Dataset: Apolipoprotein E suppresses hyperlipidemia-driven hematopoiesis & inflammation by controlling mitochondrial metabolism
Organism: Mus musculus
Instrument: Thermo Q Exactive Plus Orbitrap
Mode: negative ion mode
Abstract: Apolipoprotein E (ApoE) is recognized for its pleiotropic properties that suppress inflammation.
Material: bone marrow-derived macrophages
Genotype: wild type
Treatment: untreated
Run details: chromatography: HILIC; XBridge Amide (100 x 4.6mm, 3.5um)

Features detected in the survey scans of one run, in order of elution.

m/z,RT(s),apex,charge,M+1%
241.9653,415,4.6e4,-,-
279.9386,415,4.4e4,-,-
112.8962,416,2.2e5,-,-
168.9145,416,1.3e5,-,-
170.9115,416,9.4e4,-,-
286.9686,416,6.5e4,-,-
207.9949,416,5.5e4,-,-
157.0370,418,1.1e6,1,6
193.0137,418,1.3e5,-,-
199.0381,418,4.4e4,-,-
195.0107,418,4.4e4,-,-
257.1398,420,4.7e5,-,-
185.0225,420,4.8e4,-,-
139.9848,427,1.7e5,-,-
159.9472,427,1.1e5,-,-
72.9433,430,1.0e6,-,-
99.9258,430,6.4e4,-,-
115.0403,434,5.8e5,1,5
157.0276,434,1.2e5,-,-
132.8681,439,9.6e5,-,-
151.0264,439,2.0e5,-,-
253.9420,439,9.6e4,-,-
198.9546,441,5.8e5,-,-
203.0830,441,5.5e4,-,-
357.0624,441,5.0e4,-,-
356.9161,442,5.2e4,-,-
164.0720,444,5.7e5,1,9
258.9757,444,9.8e4,-,-
423.1243,444,8.8e4,-,-
239.0597,444,8.1e4,-,-
202.0458,444,5.9e4,-,-
459.1008,444,4.8e4,-,-
200.0487,446,1.6e5,-,-
243.1241,448,1.7e5,-,-
410.9850,448,5.7e4,-,-
783.0120,448,5.0e4,-,-
200.9515,448,4.1e4,-,-
516.9918,448,4.1e4,3,149
187.0615,449,2.4e5,1,10
176.0432,449,1.4e5,-,-
496.9938,449,6.5e4,-,-
444.6565,449,5.3e4,-,-
411.9840,449,4.8e4,-,-
174.0461,451,2.3e5,-,-
328.4849,451,2.0e5,-,-
426.9888,451,6.9e4,-,-
305.9771,451,4.9e4,-,-
428.9857,451,4.5e4,-,-
195.9765,453,8.8e5,-,-
301.9832,453,1.4e5,-,-
695.3378,453,1.3e5,-,-
331.4803,453,1.2e5,-,-
696.0040,453,1.1e5,-,-
463.9887,453,9.1e4,-,-
199.9705,453,8.6e4,-,-
489.4917,453,8.6e4,-,-
693.3406,453,8.6e4,-,-
696.6698,453,7.8e4,-,-
383.4853,453,7.2e4,-,-
381.4882,453,6.9e4,-,-
353.9882,453,6.7e4,-,-
517.9902,453,6.7e4,-,-
408.9884,453,6.5e4,3,56
358.9808,453,6.4e4,-,-
427.6546,453,6.2e4,-,-
384.4841,453,6.2e4,-,-
436.4885,453,6.2e4,-,-
551.9937,453,5.5e4,-,-
839.3463,453,5.4e4,-,-
488.4932,453,5.4e4,-,-
438.4856,453,4.6e4,-,-
445.9884,453,4.3e4,-,-
443.9910,453,4.2e4,-,-
766.6758,453,4.0e4,-,-
428.3203,454,6.9e4,-,-
127.9437,454,6.3e4,-,-
445.3221,454,6.1e4,-,-
491.4886,454,5.5e4,-,-
332.4791,454,5.1e4,-,-
357.9820,456,1.0e5,-,-
464.9870,456,1.0e5,1,40
409.9872,456,1.0e5,-,-
225.9995,456,6.6e4,-,-
837.5152,456,4.9e4,-,-
553.3258,456,4.7e4,-,-
730.0065,456,4.1e4,-,-
144.9702,458,3.6e5,-,-
458.1071,458,2.3e5,1,24
355.9850,458,1.7e5,-,-
354.9867,458,1.6e5,-,-
498.3254,458,1.5e5,-,-
499.6566,458,1.3e5,-,-
497.6597,458,1.2e5,-,-
500.3225,458,1.1e5,-,-
838.0150,458,1.1e5,1,55
303.9803,458,1.0e5,-,-
515.9929,458,9.4e4,-,-
836.0179,458,9.3e4,1,71
246.9826,458,8.8e4,-,-
500.9876,458,8.6e4,-,-
382.4870,458,8.2e4,-,-
407.9900,458,7.5e4,-,-
516.6586,458,5.9e4,-,-
501.6532,458,5.1e4,-,-
660.0006,458,4.8e4,-,-
658.0032,458,4.7e4,-,-
767.3409,458,4.6e4,-,-
127.9961,458,4.2e4,-,-
784.3439,458,4.1e4,-,-
128.0296,458,4.1e4,-,-
481.3229,458,4.1e4,-,-
692.0092,458,4.1e4,-,-
140.9761,460,1.1e6,-,-
142.9732,460,1.1e6,-,-
125.0013,460,1.1e6,-,-
75.0090,460,9.5e5,-,-
74.9404,460,8.4e5,-,-
193.9794,460,6.0e5,-,-
197.9735,460,4.1e5,-,-
329.4835,460,2.4e5,-,-
330.4820,460,2.0e5,-,-
123.9495,460,2.0e5,-,-
125.9466,460,1.9e5,-,-
356.9837,460,1.8e5,-,-
106.9229,460,1.6e5,-,-
128.0304,460,1.1e5,-,-
327.4863,460,1.0e5,-,-
250.9765,460,8.6e4,-,-
461.9913,460,8.4e4,-,-
460.9931,460,8.3e4,-,-
836.6836,460,7.8e4,3,84
490.4902,460,7.3e4,-,-
552.6593,460,5.4e4,-,-
785.0093,460,5.3e4,-,-
518.6558,460,5.0e4,-,-
480.6576,460,4.8e4,-,-
437.4873,460,4.4e4,-,-
87.9730,461,9.2e5,-,-
89.9699,461,6.0e5,-,-
498.9910,461,1.6e5,-,-
462.9900,461,1.4e5,-,-
694.6722,461,1.3e5,-,-
694.0064,461,1.1e5,-,-
91.9670,461,8.5e4,-,-
62.0392,461,8.4e4,-,-
692.6745,461,8.2e4,-,-
838.6804,461,8.2e4,-,-
697.3348,461,6.7e4,-,-
783.6760,461,6.4e4,-,-
435.4900,461,5.8e4,-,-
110.9170,461,5.5e4,-,-
641.6666,461,5.1e4,-,-
697.9999,461,4.9e4,-,-
127.8862,461,4.7e4,-,-
835.3486,461,4.6e4,-,-
97.9650,461,4.4e4,-,-
71.0085,461,4.3e4,-,-
802.0111,461,4.2e4,-,-
108.9199,463,1.3e5,-,-
128.0316,463,9.2e4,-,-
61.9372,463,6.4e4,-,-
658.6685,463,5.1e4,-,-
132.0386,463,4.7e4,-,-
641.0012,463,4.2e4,-,-
838.5138,463,4.1e4,2,140
729.3409,463,4.1e4,-,-
74.9404,465,8.6e5,-,-
164.0124,466,1.1e6,-,-
112.9858,466,5.1e5,-,-
166.0093,466,3.4e5,-,-
63.9926,466,9.1e4,-,-
61.9867,466,8.7e4,-,-
215.0678,468,1.1e6,-,-
136.8633,468,8.9e5,-,-
132.0127,468,7.1e5,-,-
172.9583,468,6.2e5,-,-
312.9088,468,6.1e5,1,24
254.9389,468,6.0e5,-,-
144.8699,468,5.8e5,-,-
164.0357,468,5.4e5,-,-
251.9455,468,3.9e5,-,-
197.9583,468,3.6e5,-,-
234.9313,468,3.6e5,-,-
369.0691,468,3.5e5,-,-
329.9232,468,3.4e5,-,-
173.9682,468,3.4e5,-,-
276.9320,468,3.4e5,-,-
229.1449,468,3.2e5,-,-
211.9315,468,2.9e5,-,-
253.9420,468,2.7e5,-,-
258.9214,468,2.4e5,-,-
124.9916,468,2.2e5,-,-
289.1020,468,2.2e5,-,-
171.0779,468,2.1e5,-,-
216.9815,468,1.8e5,-,-
110.9856,468,1.7e5,-,-
319.2415,468,1.6e5,-,-
311.9124,468,1.6e5,-,-
371.0659,468,1.5e5,-,-
103.0037,468,1.1e5,-,-
